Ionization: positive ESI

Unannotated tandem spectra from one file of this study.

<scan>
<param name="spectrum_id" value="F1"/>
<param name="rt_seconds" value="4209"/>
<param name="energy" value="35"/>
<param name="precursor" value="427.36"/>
<mass_to_charge>258.09 297.64 298.85 317.42 356.19 368.44 369.29 371.45 381.74 382.38 383.24 387.72 409.23 410.29 413.71 417.73 421.73 427.04</mass_to_charge>
<rel_int>100 23 20 24 19 31 43 56 20 55 63 34 39 65 32 92 22 47</rel_int>
</scan>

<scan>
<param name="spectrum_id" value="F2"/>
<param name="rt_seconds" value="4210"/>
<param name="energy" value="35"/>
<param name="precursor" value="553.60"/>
<mass_to_charge>409.63 425.25 490.64 491.61 498.78 508.23 509.83 511.21 513.18 535.48 536.28 537.57 538.48 539.53 541.97 543.49 544.52 545.43</mass_to_charge>
<rel_int>18 20 24 17 18 17 22 27 22 42 86 72 48 25 34 100 53 22</rel_int>
</scan>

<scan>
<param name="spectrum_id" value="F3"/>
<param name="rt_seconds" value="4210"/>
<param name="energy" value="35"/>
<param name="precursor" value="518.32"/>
<mass_to_charge>171.02 322.34 382.76 383.43 388.36 391.50 432.72 438.07 446.98 455.23 455.97 475.43 498.96 499.77 500.71 506.83 508.29 508.95</mass_to_charge>
<rel_int>5 88 16 5 6 5 11 12 67 24 52 100 9 6 6 43 17 6</rel_int>
</scan>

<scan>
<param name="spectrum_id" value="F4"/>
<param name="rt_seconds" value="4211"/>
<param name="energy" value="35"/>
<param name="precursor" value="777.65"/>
<mass_to_charge>574.61 583.52 644.52 647.48 648.21 666.13 683.12 692.73 695.66 704.15 705.05 712.34 713.29 731.56 759.29 760.14 762.24 768.25</mass_to_charge>
<rel_int>9 8 10 8 9 8 8 8 11 40 9 13 17 13 89 37 100 40</rel_int>
</scan>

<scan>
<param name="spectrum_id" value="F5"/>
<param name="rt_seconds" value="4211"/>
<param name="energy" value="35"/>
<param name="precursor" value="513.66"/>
<mass_to_charge>171.01 375.20 376.00 383.91 425.43 430.29 439.45 443.93 456.92 494.60 495.50 496.37 497.60 500.01 501.78 502.96 504.68 507.48</mass_to_charge>
<rel_int>8 28 7 13 9 8 41 7 11 26 14 10 13 34 100 17 8 15</rel_int>
</scan>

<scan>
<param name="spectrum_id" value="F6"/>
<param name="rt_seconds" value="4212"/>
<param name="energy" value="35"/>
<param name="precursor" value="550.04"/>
<mass_to_charge>341.22 420.58 466.39 479.28 485.63 489.69 491.41 505.13 505.81 506.70 531.50 532.26 533.56 538.40 540.33 541.04 541.85 550.03</mass_to_charge>
<rel_int>22 25 24 27 22 32 28 54 41 35 93 81 90 78 61 100 24 52</rel_int>
</scan>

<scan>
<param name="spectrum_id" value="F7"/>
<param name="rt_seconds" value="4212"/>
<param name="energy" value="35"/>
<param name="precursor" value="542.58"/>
<mass_to_charge>356.20 457.79 464.23 473.17 480.23 498.49 499.54 524.52 525.39 526.39 527.40 528.54 530.39 531.18 532.12 533.20 534.23 542.97</mass_to_charge>
<rel_int>34 17 25 20 16 69 23 100 75 24 24 18 31 22 63 56 41 23</rel_int>
</scan>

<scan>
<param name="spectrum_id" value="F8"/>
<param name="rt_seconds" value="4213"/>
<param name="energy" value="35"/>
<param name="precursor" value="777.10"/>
<mass_to_charge>561.50 583.53 638.88 644.55 647.37 648.09 683.29 694.86 703.27 704.22 712.74 713.49 731.21 758.90 759.61 761.88 762.51 768.14</mass_to_charge>
<rel_int>10 14 12 14 14 10 10 10 14 45 20 11 23 49 100 87 33 28</rel_int>
</scan>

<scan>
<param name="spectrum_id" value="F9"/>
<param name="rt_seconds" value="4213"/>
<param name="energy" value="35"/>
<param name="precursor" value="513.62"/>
<mass_to_charge>355.25 375.22 375.85 383.17 439.53 456.85 468.37 494.79 495.77 496.60 497.62 498.79 499.82 500.97 501.83 502.66 503.91 507.32</mass_to_charge>
<rel_int>12 40 15 13 33 22 8 31 31 20 9 9 25 32 100 26 32 16</rel_int>
</scan>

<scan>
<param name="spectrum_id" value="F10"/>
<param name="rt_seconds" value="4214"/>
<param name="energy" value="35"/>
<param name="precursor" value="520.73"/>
<mass_to_charge>322.61 323.43 331.46 370.97 384.40 385.16 386.03 434.56 435.40 448.60 449.26 450.05 475.41 476.41 477.34 500.13 501.00 508.69</mass_to_charge>
<rel_int>7 8 11 12 8 15 14 14 30 52 100 57 41 12 8 30 13 34</rel_int>
</scan>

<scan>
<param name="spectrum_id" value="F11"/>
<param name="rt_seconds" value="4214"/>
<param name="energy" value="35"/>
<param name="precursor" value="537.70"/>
<mass_to_charge>170.01 456.57 468.20 478.13 494.12 494.96 516.88 517.57 518.52 519.46 520.70 521.50 522.31 522.94 524.91 525.73 527.14 527.95</mass_to_charge>
<rel_int>5 8 7 6 22 43 6 10 7 7 14 18 12 11 29 34 100 58</rel_int>
</scan>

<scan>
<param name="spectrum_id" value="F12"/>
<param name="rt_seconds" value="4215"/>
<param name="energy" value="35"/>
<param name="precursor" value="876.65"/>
<mass_to_charge>768.39 793.73 801.16 803.50 810.13 812.08 813.28 814.53 856.43 857.96 858.68 860.05 860.92 861.81 863.15 863.77 864.50 866.93</mass_to_charge>
<rel_int>11 10 9 18 12 18 10 13 26 42 100 52 30 21 67 9 36 16</rel_int>
</scan>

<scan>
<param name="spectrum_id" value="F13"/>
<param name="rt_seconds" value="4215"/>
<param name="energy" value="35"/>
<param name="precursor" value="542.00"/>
<mass_to_charge>227.17 297.12 315.16 355.20 356.20 395.31 413.32 450.30 454.41 472.23 497.35 498.37 523.26 524.37 525.38 530.06 532.18 533.11</mass_to_charge>
<rel_int>15 14 19 60 10 12 18 9 12 10 36 19 70 100 27 14 18 16</rel_int>
</scan>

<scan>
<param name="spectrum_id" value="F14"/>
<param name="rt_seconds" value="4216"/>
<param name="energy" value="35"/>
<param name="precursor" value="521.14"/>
<mass_to_charge>322.74 331.15 379.14 385.11 386.00 435.37 436.50 449.08 449.95 450.84 476.44 477.60 500.45 503.09 504.24 508.80 511.12 512.08</mass_to_charge>
<rel_int>9 8 8 17 12 22 12 62 100 12 9 8 9 20 13 38 16 10</rel_int>
</scan>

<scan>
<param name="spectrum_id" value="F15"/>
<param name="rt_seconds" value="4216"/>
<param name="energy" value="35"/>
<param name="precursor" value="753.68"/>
<mass_to_charge>320.30 423.33 477.56 495.29 609.53 625.39 645.72 667.92 668.67 673.28 676.90 679.45 682.22 735.77 736.47 737.44 739.04 745.42</mass_to_charge>
<rel_int>26 27 34 26 44 87 27 100 25 33 27 29 33 76 73 39 65 34</rel_int>
</scan>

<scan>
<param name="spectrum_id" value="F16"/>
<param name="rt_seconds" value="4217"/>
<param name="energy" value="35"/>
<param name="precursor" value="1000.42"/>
<mass_to_charge>695.40 767.76 773.07 824.17 829.69 848.12 874.61 877.90 918.92 929.84 935.53 936.78 938.65 981.76 982.54 983.49 984.89 988.15</mass_to_charge>
<rel_int>25 25 26 27 26 52 25 42 22 38 29 31 45 77 100 29 25 54</rel_int>
</scan>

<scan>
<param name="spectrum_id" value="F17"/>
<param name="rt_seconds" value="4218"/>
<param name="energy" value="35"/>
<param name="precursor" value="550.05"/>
<mass_to_charge>435.07 438.26 464.00 489.42 490.24 505.46 506.32 507.12 519.38 531.34 532.37 533.37 535.27 538.52 539.66 540.66 541.58 548.08</mass_to_charge>
<rel_int>23 45 25 28 24 45 37 31 30 100 100 78 54 45 26 54 55 34</rel_int>
</scan>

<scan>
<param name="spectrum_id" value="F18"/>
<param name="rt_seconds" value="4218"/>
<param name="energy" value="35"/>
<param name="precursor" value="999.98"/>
<mass_to_charge>686.96 742.27 751.91 758.77 773.70 777.24 800.19 805.89 813.20 853.46 872.90 884.36 890.25 928.67 930.72 937.15 981.93 989.60</mass_to_charge>
<rel_int>8 7 16 7 10 7 7 12 7 9 8 23 9 9 14 17 100 13</rel_int>
</scan>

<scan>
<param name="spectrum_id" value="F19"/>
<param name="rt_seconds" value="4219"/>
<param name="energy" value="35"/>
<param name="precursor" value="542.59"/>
<mass_to_charge>315.05 413.29 458.15 475.03 483.28 498.33 499.48 524.35 525.24 526.34 526.95 527.77 528.69 530.36 532.22 533.25 534.34 536.09</mass_to_charge>
<rel_int>30 26 31 23 23 43 27 83 100 37 26 34 29 31 63 98 40 33</rel_int>
</scan>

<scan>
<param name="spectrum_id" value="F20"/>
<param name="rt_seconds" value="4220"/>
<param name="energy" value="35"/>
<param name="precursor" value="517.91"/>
<mass_to_charge>171.01 322.43 382.73 391.32 432.82 437.69 443.55 445.46 446.73 454.95 474.88 475.59 499.61 500.52 501.38 502.34 506.61 508.02</mass_to_charge>
<rel_int>7 37 28 8 11 9 8 9 100 10 38 19 12 12 7 15 78 23</rel_int>
</scan>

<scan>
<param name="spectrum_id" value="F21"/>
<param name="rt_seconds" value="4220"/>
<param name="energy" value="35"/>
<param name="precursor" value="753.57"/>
<mass_to_charge>353.16 371.28 469.62 476.55 479.58 568.26 625.27 659.42 660.34 664.04 666.43 667.24 668.09 735.32 735.97 736.88 738.76 745.41</mass_to_charge>
<rel_int>39 45 40 56 36 63 100 36 43 58 51 66 45 94 66 86 46 44</rel_int>
</scan>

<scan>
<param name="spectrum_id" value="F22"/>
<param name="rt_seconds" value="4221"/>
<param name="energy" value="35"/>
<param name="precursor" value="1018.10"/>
<mass_to_charge>435.60 476.51 774.57 775.45 778.01 791.74 843.73 853.62 856.72 861.73 870.48 871.36 901.88 903.03 940.06 999.50 1000.59 1002.13</mass_to_charge>
<rel_int>23 20 24 38 27 24 21 25 27 20 26 20 22 25 24 86 100 71</rel_int>
</scan>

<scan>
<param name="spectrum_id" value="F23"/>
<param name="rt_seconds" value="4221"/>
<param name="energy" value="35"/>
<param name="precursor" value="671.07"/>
<mass_to_charge>358.50 496.15 520.75 524.29 553.73 579.62 584.90 609.80 626.45 652.24 653.45 655.14 657.16 658.37 660.04 660.69 661.76 667.00</mass_to_charge>
<rel_int>11 18 19 17 14 31 16 20 35 33 16 48 74 59 61 100 40 28</rel_int>
</scan>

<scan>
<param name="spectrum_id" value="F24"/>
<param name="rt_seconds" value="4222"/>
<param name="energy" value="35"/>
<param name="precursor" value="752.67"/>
<mass_to_charge>309.78 354.27 355.36 452.06 467.24 468.30 469.20 475.17 476.41 477.44 485.33 486.41 566.71 567.48 623.85 667.05 668.04 734.72</mass_to_charge>
<rel_int>19 29 20 23 16 35 18 19 28 21 18 40 45 16 26 100 22 36</rel_int>
</scan>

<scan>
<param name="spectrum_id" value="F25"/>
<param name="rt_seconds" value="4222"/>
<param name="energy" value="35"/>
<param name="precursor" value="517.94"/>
<mass_to_charge>170.92 322.21 382.26 382.89 388.27 391.31 423.69 432.74 437.84 446.80 454.61 455.74 474.76 475.40 499.32 501.02 506.70 508.40</mass_to_charge>
<rel_int>7 63 6 32 7 6 6 11 11 100 10 39 13 73 9 13 74 17</rel_int>
</scan>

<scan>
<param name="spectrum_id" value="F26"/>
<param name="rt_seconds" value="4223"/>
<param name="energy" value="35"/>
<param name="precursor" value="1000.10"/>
<mass_to_charge>707.83 773.58 806.25 826.90 840.46 859.80 866.27 873.05 882.88 923.03 925.52 932.51 937.63 939.26 981.47 982.59 985.12 991.03</mass_to_charge>
<rel_int>28 19 17 23 18 26 19 16 91 24 29 31 26 25 100 60 72 39</rel_int>
</scan>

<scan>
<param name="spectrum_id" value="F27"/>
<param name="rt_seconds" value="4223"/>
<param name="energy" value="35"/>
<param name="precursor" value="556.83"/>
<mass_to_charge>425.96 484.11 491.47 496.80 498.21 512.48 513.36 515.22 516.66 538.42 539.31 540.45 542.34 543.39 545.32 546.35 547.56 548.66</mass_to_charge>
<rel_int>42 22 24 24 30 61 34 21 20 51 100 36 31 45 26 31 85 31</rel_int>
</scan>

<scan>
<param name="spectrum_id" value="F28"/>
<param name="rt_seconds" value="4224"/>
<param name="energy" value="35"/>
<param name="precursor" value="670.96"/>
<mass_to_charge>553.95 598.95 603.81 610.00 653.07 655.13 656.25 656.88 658.32 659.14 660.36 662.33</mass_to_charge>
<rel_int>4 5 8 6 7 23 6 11 7 5 100 5</rel_int>
</scan>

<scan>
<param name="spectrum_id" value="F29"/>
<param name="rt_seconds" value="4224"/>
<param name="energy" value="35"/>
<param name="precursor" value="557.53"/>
<mass_to_charge>409.96 479.71 486.68 487.74 493.59 498.71 513.20 513.90 515.39 539.43 540.31 541.21 543.39 545.54 546.61 547.53 548.45 549.24</mass_to_charge>
<rel_int>27 47 25 39 42 47 32 28 38 85 94 54 50 56 27 100 47 52</rel_int>
</scan>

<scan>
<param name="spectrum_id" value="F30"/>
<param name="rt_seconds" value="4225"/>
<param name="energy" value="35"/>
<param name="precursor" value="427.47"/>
<mass_to_charge>258.24 299.21 306.94 314.15 355.08 365.69 371.27 382.10 383.09 384.81 409.19 410.28 411.29 412.43 413.19 414.17 418.35 421.60</mass_to_charge>
<rel_int>89 27 22 18 25 27 31 66 87 59 88 100 26 37 22 31 51 27</rel_int>
</scan>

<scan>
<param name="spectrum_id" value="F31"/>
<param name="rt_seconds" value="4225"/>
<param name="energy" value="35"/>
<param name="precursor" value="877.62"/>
<mass_to_charge>785.03 804.11 805.10 806.34 813.24 814.24 815.51 816.45 832.46 859.14 860.05 860.94 861.77 863.28 864.06 865.18 866.33 867.28</mass_to_charge>
<rel_int>6 6 16 5 6 9 7 10 7 100 31 14 9 69 56 23 12 6</rel_int>
</scan>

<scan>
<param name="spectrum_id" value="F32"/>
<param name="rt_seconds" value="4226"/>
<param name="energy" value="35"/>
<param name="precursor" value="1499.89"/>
<mass_to_charge>661.53 771.83 772.58 789.54 1007.51 1008.58 1015.70 1025.68 1112.59 1129.57 1222.68 1240.74 1329.79 1335.67 1336.75 1353.71 1481.87 1482.84</mass_to_charge>
<rel_int>21 13 16 20 14 12 100 17 19 31 16 13 61 31 19 43 71 37</rel_int>
</scan>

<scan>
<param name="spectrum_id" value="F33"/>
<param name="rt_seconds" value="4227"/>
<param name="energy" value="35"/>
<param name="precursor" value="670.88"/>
<mass_to_charge>410.72 513.21 526.33 594.78 606.63 607.71 610.05 627.73 650.82 652.35 653.56 656.78 658.29 658.94 659.54 660.42 661.52 662.15</mass_to_charge>
<rel_int>4 4 3 3 6 3 8 9 3 4 12 17 25 4 11 100 8 8</rel_int>
</scan>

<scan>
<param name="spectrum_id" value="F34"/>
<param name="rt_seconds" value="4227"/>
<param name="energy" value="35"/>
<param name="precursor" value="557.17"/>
<mass_to_charge>427.21 428.31 435.12 472.13 477.41 513.39 514.23 515.75 517.53 538.14 539.38 540.22 541.46 544.16 545.12 547.40 548.35 557.21</mass_to_charge>
<rel_int>25 26 28 40 32 29 22 35 22 44 71 24 27 63 52 100 82 50</rel_int>
</scan>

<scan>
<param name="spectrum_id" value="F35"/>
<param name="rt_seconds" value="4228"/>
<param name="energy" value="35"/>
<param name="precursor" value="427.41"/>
<mass_to_charge>258.10 286.22 294.08 314.18 339.20 369.26 378.78 382.68 383.37 384.13 386.48 409.16 410.31 412.61 418.03 418.80 419.74 427.28</mass_to_charge>
<rel_int>62 21 21 24 23 54 24 100 52 45 22 61 81 24 63 56 18 28</rel_int>
</scan>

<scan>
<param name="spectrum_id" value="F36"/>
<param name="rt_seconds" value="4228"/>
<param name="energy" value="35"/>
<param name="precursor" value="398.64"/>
<mass_to_charge>285.97 316.03 322.87 334.37 340.95 352.48 354.06 370.12 380.07 381.16 382.33 383.38 384.25 389.01 389.88 390.71 392.58 398.98</mass_to_charge>
<rel_int>78 38 32 33 42 36 61 28 64 100 39 43 62 86 78 56 29 61</rel_int>
</scan>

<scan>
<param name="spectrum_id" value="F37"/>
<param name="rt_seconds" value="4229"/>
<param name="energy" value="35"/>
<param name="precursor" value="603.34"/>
<mass_to_charge>460.50 490.31 532.65 543.33 544.71 546.20 553.46 558.78 585.47 586.25 588.04 590.70 591.72 593.56 594.25 597.92 601.15 603.63</mass_to_charge>
<rel_int>16 14 19 24 19 15 15 41 88 24 25 83 41 57 100 13 18 24</rel_int>
</scan>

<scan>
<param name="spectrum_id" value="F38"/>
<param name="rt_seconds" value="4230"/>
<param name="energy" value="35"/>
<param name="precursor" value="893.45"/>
<mass_to_charge>750.28 757.96 805.14 805.90 809.54 812.05 819.24 825.84 827.70 828.91 830.61 831.42 875.30 876.35 877.35 879.43 880.81 884.28</mass_to_charge>
<rel_int>14 15 20 16 17 14 17 20 38 15 30 14 100 23 59 34 24 14</rel_int>
</scan>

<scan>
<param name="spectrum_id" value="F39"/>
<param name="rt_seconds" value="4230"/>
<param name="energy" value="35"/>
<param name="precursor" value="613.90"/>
<mass_to_charge>445.23 465.21 486.25 490.82 541.79 549.67 550.73 554.12 563.43 570.61 573.31 595.36 596.50 598.48 601.47 602.19 604.82 606.69</mass_to_charge>
<rel_int>36 34 19 23 29 30 29 21 25 35 24 73 100 61 75 20 33 22</rel_int>
</scan>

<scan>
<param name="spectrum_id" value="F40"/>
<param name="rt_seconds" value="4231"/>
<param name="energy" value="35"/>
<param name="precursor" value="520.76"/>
<mass_to_charge>322.64 331.41 371.20 384.73 385.46 393.91 435.14 436.04 440.44 448.62 449.41 450.37 475.40 476.42 499.87 500.61 508.31 508.97</mass_to_charge>
<rel_int>5 8 7 6 10 6 19 8 5 34 100 16 22 8 11 14 13 14</rel_int>
</scan>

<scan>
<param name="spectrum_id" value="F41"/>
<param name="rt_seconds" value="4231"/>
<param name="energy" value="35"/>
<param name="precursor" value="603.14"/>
<mass_to_charge>475.29 523.69 527.30 529.95 530.96 540.04 559.32 561.32 563.40 584.80 585.59 586.55 587.87 590.28 592.32 593.20 594.37 595.26</mass_to_charge>
<rel_int>18 30 16 19 17 26 33 17 16 100 56 22 28 53 27 32 63 18</rel_int>
</scan>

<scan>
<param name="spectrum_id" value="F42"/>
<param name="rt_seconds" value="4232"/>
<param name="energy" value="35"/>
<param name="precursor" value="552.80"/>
<mass_to_charge>355.24 365.16 391.55 414.36 436.97 483.24 484.53 508.41 534.41 535.35 536.24 537.41 539.89 540.73 542.86 543.67 544.59 552.95</mass_to_charge>
<rel_int>32 21 19 21 19 16 20 23 89 100 37 47 24 46 34 29 51 15</rel_int>
</scan>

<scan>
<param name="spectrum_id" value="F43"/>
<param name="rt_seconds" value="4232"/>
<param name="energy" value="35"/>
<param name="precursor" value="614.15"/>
<mass_to_charge>445.26 484.17 485.33 504.14 538.06 540.09 543.26 549.27 550.32 552.00 572.43 595.77 596.49 597.49 601.52 604.66 605.63 614.10</mass_to_charge>
<rel_int>42 22 20 21 27 21 28 29 22 25 33 100 54 39 54 87 48 28</rel_int>
</scan>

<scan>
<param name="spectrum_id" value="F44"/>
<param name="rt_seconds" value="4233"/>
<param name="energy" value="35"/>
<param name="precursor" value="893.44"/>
<mass_to_charge>804.38 805.11 820.21 821.35 825.11 826.37 827.39 828.63 829.64 831.16 832.31 873.32 874.79 875.53 876.70 878.27 879.24 881.46</mass_to_charge>
<rel_int>31 28 21 36 18 34 29 32 27 20 28 33 100 72 36 35 34 59</rel_int>
</scan>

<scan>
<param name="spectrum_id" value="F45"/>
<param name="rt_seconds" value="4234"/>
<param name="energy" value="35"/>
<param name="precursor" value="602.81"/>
<mass_to_charge>460.34 473.22 474.50 490.78 519.35 532.37 536.57 540.04 544.21 559.50 584.40 585.26 586.52 587.65 590.41 591.02 593.56 594.27</mass_to_charge>
<rel_int>21 14 14 17 20 16 30 11 13 22 29 45 27 32 100 26 79 22</rel_int>
</scan>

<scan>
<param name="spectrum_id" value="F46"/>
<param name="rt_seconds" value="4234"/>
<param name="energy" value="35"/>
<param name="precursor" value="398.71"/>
<mass_to_charge>286.12 311.99 314.31 315.12 325.30 326.21 334.09 342.23 355.12 356.20 380.16 381.21 383.31 384.52 389.47 390.27 392.07 398.97</mass_to_charge>
<rel_int>69 37 42 40 57 65 36 33 70 43 97 100 44 52 72 100 86 41</rel_int>
</scan>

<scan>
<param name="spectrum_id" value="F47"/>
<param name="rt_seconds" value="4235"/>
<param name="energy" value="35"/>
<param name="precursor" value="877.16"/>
<mass_to_charge>761.04 790.43 795.43 797.97 803.74 806.60 807.63 810.64 811.80 815.70 832.29 858.64 859.58 860.76 861.90 863.22 864.87 865.69</mass_to_charge>
<rel_int>6 8 8 5 13 5 6 7 6 9 6 92 34 23 12 100 12 10</rel_int>
</scan>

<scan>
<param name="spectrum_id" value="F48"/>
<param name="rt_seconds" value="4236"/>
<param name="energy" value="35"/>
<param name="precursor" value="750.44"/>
<mass_to_charge>353.35 354.22 371.31 422.22 440.42 457.29 467.27 468.33 475.45 485.38 508.54 565.57 621.97 656.79 661.55 665.47 666.20 733.21</mass_to_charge>
<rel_int>32 17 16 21 25 14 43 36 68 55 28 63 31 16 56 100 27 39</rel_int>
</scan>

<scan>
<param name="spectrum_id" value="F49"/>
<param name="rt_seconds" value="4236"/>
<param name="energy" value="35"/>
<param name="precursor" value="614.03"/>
<mass_to_charge>355.13 445.33 471.38 473.32 500.27 501.36 520.62 529.76 551.74 569.16 570.62 595.52 596.30 597.39 599.59 601.60 605.00 606.11</mass_to_charge>
<rel_int>19 31 15 14 11 12 11 12 15 30 33 54 100 27 35 14 34 11</rel_int>
</scan>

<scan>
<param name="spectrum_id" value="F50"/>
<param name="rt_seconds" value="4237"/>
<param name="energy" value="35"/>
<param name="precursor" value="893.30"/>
<mass_to_charge>779.52 804.19 804.85 811.69 815.06 816.22 820.30 821.72 825.21 826.27 848.80 874.86 875.71 876.63 877.66 878.89 879.99 881.20</mass_to_charge>
<rel_int>31 31 22 24 29 38 40 50 23 26 49 100 62 47 32 38 41 33</rel_int>
</scan>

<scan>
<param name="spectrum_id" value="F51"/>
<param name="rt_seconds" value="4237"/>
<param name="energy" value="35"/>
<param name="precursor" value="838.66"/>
<mass_to_charge>755.25 760.08 762.66 772.77 775.09 776.16 777.30 778.59 793.81 818.30 820.12 820.99 822.67 823.65 824.79 825.49 827.16 829.52</mass_to_charge>
<rel_int>4 4 6 11 5 6 12 5 5 7 6 23 16 4 14 100 19 29</rel_int>
</scan>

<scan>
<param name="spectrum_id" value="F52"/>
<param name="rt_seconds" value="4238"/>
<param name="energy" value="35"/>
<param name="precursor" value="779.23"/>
<mass_to_charge>426.25 475.38 542.36 584.95 639.79 640.66 649.01 649.96 661.50 693.43 705.34 706.21 760.69 761.76 763.06 763.69 769.39 770.24</mass_to_charge>
<rel_int>17 18 17 65 19 20 46 16 19 14 44 25 100 32 24 57 92 17</rel_int>
</scan>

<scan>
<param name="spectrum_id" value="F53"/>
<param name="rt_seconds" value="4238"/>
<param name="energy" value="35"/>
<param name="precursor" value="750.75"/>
<mass_to_charge>353.16 354.29 371.30 388.36 422.35 440.40 450.19 467.34 468.29 475.49 485.32 508.61 565.56 622.17 656.84 661.59 665.65 733.23</mass_to_charge>
<rel_int>23 24 9 13 18 18 15 27 32 52 45 22 47 29 13 45 100 32</rel_int>
</scan>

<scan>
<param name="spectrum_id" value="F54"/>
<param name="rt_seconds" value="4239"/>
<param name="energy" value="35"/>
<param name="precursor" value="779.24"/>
<mass_to_charge>475.48 542.46 585.08 639.89 640.79 649.08 661.58 693.64 696.81 705.34 706.15 760.14 760.88 761.74 763.32 764.24 769.32 770.19</mass_to_charge>
<rel_int>18 16 57 26 25 55 21 21 17 48 25 21 94 31 70 19 100 28</rel_int>
</scan>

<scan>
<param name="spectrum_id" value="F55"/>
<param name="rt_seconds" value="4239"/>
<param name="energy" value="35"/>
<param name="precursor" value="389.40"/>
<mass_to_charge>129.67 332.83 333.88 345.04 346.09 347.01 348.01 350.97 363.83 370.61 371.28 372.23 373.26 379.93 380.84 381.80 383.01 386.99</mass_to_charge>
<rel_int>32 15 12 14 26 24 16 16 18 43 74 67 18 53 100 11 12 16</rel_int>
</scan>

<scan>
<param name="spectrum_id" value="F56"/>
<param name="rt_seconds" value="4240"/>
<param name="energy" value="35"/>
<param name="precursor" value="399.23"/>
<mass_to_charge>286.15 326.23 327.64 341.18 342.25 343.07 355.25 357.42 380.39 381.16 382.27 383.14 384.44 385.47 389.57 390.67 391.37 399.08</mass_to_charge>
<rel_int>63 40 36 30 38 27 28 30 30 67 35 28 38 48 61 100 39 30</rel_int>
</scan>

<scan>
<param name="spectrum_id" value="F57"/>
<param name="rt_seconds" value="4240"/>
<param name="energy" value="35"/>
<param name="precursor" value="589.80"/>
<mass_to_charge>362.96 461.20 468.25 477.34 505.40 522.54 546.98 547.88 554.57 570.44 571.31 572.21 573.52 574.87 575.69 580.05 580.74 590.11</mass_to_charge>
<rel_int>22 24 45 24 26 24 100 22 21 69 40 80 47 33 50 90 45 42</rel_int>
</scan>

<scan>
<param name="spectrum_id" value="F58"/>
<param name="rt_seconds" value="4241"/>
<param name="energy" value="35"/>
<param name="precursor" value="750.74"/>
<mass_to_charge>353.44 354.27 371.25 422.35 440.42 450.38 467.35 468.32 475.55 485.38 508.66 565.60 622.07 656.84 661.57 665.74 732.95 733.69</mass_to_charge>
<rel_int>27 16 11 18 15 15 33 32 58 45 20 55 28 13 51 100 23 16</rel_int>
</scan>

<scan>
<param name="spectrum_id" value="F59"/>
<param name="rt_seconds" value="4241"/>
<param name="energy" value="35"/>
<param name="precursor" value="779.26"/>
<mass_to_charge>475.39 525.31 542.39 585.15 639.76 648.90 649.64 661.49 693.83 697.07 705.48 706.21 760.77 761.71 763.41 764.28 769.20 769.81</mass_to_charge>
<rel_int>22 17 17 64 22 35 31 24 21 17 53 29 100 35 73 25 51 79</rel_int>
</scan>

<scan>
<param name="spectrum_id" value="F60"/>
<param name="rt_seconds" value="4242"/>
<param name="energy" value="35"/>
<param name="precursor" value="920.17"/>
<mass_to_charge>668.85 771.43 775.43 793.87 832.96 836.11 840.11 844.86 854.24 855.91 859.13 899.89 901.82 902.57 904.37 905.57 906.79 908.38</mass_to_charge>
<rel_int>30 31 29 28 35 42 51 36 48 25 29 29 100 96 84 30 27 82</rel_int>
</scan>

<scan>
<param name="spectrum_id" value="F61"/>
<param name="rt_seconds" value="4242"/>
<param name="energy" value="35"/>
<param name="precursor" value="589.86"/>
<mass_to_charge>397.71 461.36 475.15 476.42 503.89 530.02 545.79 547.11 571.42 572.57 573.43 574.19 574.97 577.64 580.13 580.74 581.44 588.14</mass_to_charge>
<rel_int>25 31 23 30 23 38 19 23 32 100 43 53 33 38 98 29 35 39</rel_int>
</scan>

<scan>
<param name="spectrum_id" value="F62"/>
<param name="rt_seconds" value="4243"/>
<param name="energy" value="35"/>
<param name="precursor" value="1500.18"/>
<mass_to_charge>661.56 772.60 789.64 869.66 997.58 1015.57 1025.46 1112.63 1129.58 1222.58 1240.50 1242.68 1329.73 1335.62 1336.79 1353.71 1481.76 1482.78</mass_to_charge>
<rel_int>15 16 21 14 11 100 18 17 33 17 20 12 53 23 16 43 61 46</rel_int>
</scan>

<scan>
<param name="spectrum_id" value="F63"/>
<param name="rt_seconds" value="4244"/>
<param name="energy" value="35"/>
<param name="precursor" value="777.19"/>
<mass_to_charge>574.53 583.62 638.70 644.44 647.67 690.70 695.15 703.43 704.31 712.22 713.30 731.21 733.30 755.58 759.27 760.10 762.14 768.12</mass_to_charge>
<rel_int>8 14 9 13 16 8 13 8 37 11 14 22 7 7 100 17 84 25</rel_int>
</scan>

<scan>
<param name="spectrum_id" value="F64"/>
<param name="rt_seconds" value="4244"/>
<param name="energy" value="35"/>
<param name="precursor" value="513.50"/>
<mass_to_charge>361.49 375.26 376.15 430.35 438.43 439.45 450.80 456.95 494.49 495.14 496.32 497.72 499.69 500.55 501.53 502.19 503.33 507.11</mass_to_charge>
<rel_int>11 53 10 24 11 75 14 28 26 29 35 14 23 22 100 87 26 17</rel_int>
</scan>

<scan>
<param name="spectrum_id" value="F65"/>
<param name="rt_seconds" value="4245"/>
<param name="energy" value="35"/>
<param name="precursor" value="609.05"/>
<mass_to_charge>423.21 445.06 480.43 493.19 495.32 522.22 529.58 530.26 551.25 553.51 565.20 566.14 590.16 591.36 597.54 598.91 599.86 600.65</mass_to_charge>
<rel_int>39 16 21 28 16 19 16 24 18 23 59 19 70 100 39 22 35 25</rel_int>
</scan>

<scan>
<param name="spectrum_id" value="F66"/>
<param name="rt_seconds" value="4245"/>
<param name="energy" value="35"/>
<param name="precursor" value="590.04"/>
<mass_to_charge>472.16 474.37 475.20 476.40 517.56 522.90 548.22 571.41 572.30 573.16 575.15 576.19 577.86 579.10 580.22 581.25 582.24 590.07</mass_to_charge>
<rel_int>28 32 37 20 20 58 19 100 64 59 45 34 85 21 56 59 23 25</rel_int>
</scan>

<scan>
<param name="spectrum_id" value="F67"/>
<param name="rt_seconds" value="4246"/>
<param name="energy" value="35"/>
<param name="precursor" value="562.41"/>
<mass_to_charge>427.50 434.03 447.93 488.20 489.37 491.15 493.98 505.13 518.27 519.44 542.07 544.27 545.36 547.05 548.67 551.09 551.83 553.53</mass_to_charge>
<rel_int>20 15 17 15 19 15 19 39 19 15 17 100 52 18 22 15 16 94</rel_int>
</scan>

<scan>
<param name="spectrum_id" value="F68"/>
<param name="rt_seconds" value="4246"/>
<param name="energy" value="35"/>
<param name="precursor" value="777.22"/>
<mass_to_charge>574.57 583.62 644.52 647.74 690.31 692.33 694.71 703.33 704.24 711.89 712.80 731.19 733.51 755.61 758.89 759.64 762.19 768.15</mass_to_charge>
<rel_int>10 14 11 19 8 8 8 10 39 9 15 25 11 10 45 84 100 27</rel_int>
</scan>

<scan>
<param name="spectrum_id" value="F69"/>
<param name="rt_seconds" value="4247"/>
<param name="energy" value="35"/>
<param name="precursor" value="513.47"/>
<mass_to_charge>171.09 375.32 384.81 439.24 440.00 450.55 456.65 457.34 494.56 495.39 496.43 497.77 499.95 501.04 501.97 503.15 503.78 507.43</mass_to_charge>
<rel_int>10 41 7 20 12 8 9 9 14 24 8 12 18 13 100 10 13 7</rel_int>
</scan>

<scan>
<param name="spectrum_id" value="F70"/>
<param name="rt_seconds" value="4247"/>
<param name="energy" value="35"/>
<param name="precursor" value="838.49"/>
<mass_to_charge>755.51 759.82 772.75 775.72 777.33 779.45 792.87 793.77 818.06 818.92 819.95 820.85 822.39 823.11 824.26 825.31 827.01 829.38</mass_to_charge>
<rel_int>4 4 4 8 13 4 5 5 5 4 5 13 13 9 4 100 17 15</rel_int>
</scan>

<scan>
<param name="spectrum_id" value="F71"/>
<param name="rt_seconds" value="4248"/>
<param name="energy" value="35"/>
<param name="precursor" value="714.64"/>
<mass_to_charge>529.94 537.26 570.25 579.60 583.39 584.83 601.74 641.32 648.50 650.13 671.55 694.51 696.20 697.61 699.03 702.81 705.09 706.11</mass_to_charge>
<rel_int>19 25 19 20 29 23 19 22 34 20 23 22 46 79 100 20 83 78</rel_int>
</scan>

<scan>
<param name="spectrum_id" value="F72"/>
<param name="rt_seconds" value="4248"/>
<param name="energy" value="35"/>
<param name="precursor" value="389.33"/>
<mass_to_charge>268.10 270.86 319.06 324.03 345.08 347.00 351.02 364.16 369.37 370.29 371.21 372.22 373.26 375.81 380.27 382.19 383.85 389.64</mass_to_charge>
<rel_int>15 11 15 14 20 12 18 12 15 22 100 46 29 15 90 14 13 11</rel_int>
</scan>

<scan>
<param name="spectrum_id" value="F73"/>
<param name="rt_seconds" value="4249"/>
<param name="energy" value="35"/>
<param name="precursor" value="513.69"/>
<mass_to_charge>355.30 375.16 375.94 382.37 439.32 440.19 450.90 456.82 494.48 495.49 496.47 497.35 499.74 501.00 501.87 502.87 503.91 507.34</mass_to_charge>
<rel_int>16 39 29 10 37 19 15 14 31 44 17 14 47 23 100 22 10 14</rel_int>
</scan>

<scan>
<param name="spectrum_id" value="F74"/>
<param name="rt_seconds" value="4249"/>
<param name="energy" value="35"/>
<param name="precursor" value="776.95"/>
<mass_to_charge>583.15 638.36 644.45 647.42 683.34 694.95 703.80 704.55 711.80 712.80 713.48 716.14 731.05 758.95 759.56 761.09 761.95 767.97</mass_to_charge>
<rel_int>17 10 12 20 10 13 39 18 11 16 14 11 23 74 77 13 100 23</rel_int>
</scan>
